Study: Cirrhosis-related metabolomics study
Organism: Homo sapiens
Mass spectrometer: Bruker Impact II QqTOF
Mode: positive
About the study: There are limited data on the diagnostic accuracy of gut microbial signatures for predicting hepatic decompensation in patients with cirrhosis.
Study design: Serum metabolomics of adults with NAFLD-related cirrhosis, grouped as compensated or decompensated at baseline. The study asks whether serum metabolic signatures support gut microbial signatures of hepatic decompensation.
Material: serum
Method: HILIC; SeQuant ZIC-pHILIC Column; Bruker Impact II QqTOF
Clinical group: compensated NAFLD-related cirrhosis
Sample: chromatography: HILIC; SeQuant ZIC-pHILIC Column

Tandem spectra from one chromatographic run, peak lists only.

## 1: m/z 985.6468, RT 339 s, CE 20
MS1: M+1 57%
++++ >50%: 520.340,522.354 | +++ 20-50%: 521.343,524.371 | ++ 5-20%: 523.359,525.375,985.648

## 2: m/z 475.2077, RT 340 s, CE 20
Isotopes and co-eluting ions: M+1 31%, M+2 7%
++++ >50%: 337.273 | +++ 20-50%: 120.080,162.091,355.164 | ++ 5-20%: 306.279,313.154,338.276,356.167,391.166,460.282,475.208 | + <5%: 95.085,121.100,155.009,163.093,166.086,173.020,263.236,287.235

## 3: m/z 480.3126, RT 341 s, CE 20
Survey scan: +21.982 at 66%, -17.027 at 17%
++++ >50%: 412.285,466.317 | +++ 20-50%: 337.253,430.296,448.306 | ++ 5-20%: 104.107,319.242,337.273,339.289,413.289,431.300,467.320,478.294,480.310 | + <5%: 76.039,158.081,184.073,227.143,338.259,338.277,341.305,449.309

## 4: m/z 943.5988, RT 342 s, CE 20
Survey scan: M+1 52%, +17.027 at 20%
++++ >50%: 466.316,478.295,496.341,931.626 | +++ 20-50%: 479.296,480.309,483.343,943.604 | ++ 5-20%: 430.296,448.306,467.323,475.210,480.345,481.310,482.326,497.346,932.628 | + <5%: 337.275,468.309,476.280,484.346,494.324

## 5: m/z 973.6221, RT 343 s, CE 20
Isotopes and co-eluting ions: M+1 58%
++++ >50%: 496.340 | +++ 20-50%: 497.343 | ++ 5-20%: 510.355,512.335,520.340,521.345,522.355,524.372,973.622 | + <5%: 494.326,498.346,508.341,508.380,509.336,513.338,523.360,525.374

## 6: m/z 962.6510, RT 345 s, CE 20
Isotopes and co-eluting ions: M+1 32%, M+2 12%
++++ >50%: 496.340 | +++ 20-50%: 497.343 | ++ 5-20%: 498.346,962.654 | + <5%: 494.323

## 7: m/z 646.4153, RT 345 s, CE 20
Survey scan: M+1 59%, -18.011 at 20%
++++ >50%: 89.060,184.073,381.316,399.324,417.336,629.391,646.415 | +++ 20-50%: 133.085,400.328,415.324,453.357,575.359,593.373,611.381,630.389

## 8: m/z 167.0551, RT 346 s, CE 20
++++ >50%: 167.057 | +++ 20-50%: 124.050

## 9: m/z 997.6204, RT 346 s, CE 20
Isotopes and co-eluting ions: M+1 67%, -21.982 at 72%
++++ >50%: 520.340 | +++ 20-50%: 496.341,521.346,522.355,524.372 | ++ 5-20%: 497.344,523.359,525.375,994.677,997.629 | + <5%: 492.479,518.327

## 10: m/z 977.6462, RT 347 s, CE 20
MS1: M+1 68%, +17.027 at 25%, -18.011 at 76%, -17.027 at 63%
++++ >50%: 496.340 | +++ 20-50%: 497.344,512.334 | ++ 5-20%: 498.348,510.357,513.339,520.340,521.346,522.350,524.373,525.376,975.654,977.661 | + <5%: 523.361,974.633

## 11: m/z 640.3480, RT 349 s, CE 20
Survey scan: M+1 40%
++++ >50%: 89.060,337.272,415.322,623.339,640.343 | +++ 20-50%: 478.295,624.345

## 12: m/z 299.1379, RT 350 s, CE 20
++++ >50%: 299.138 | +++ 20-50%: 255.111
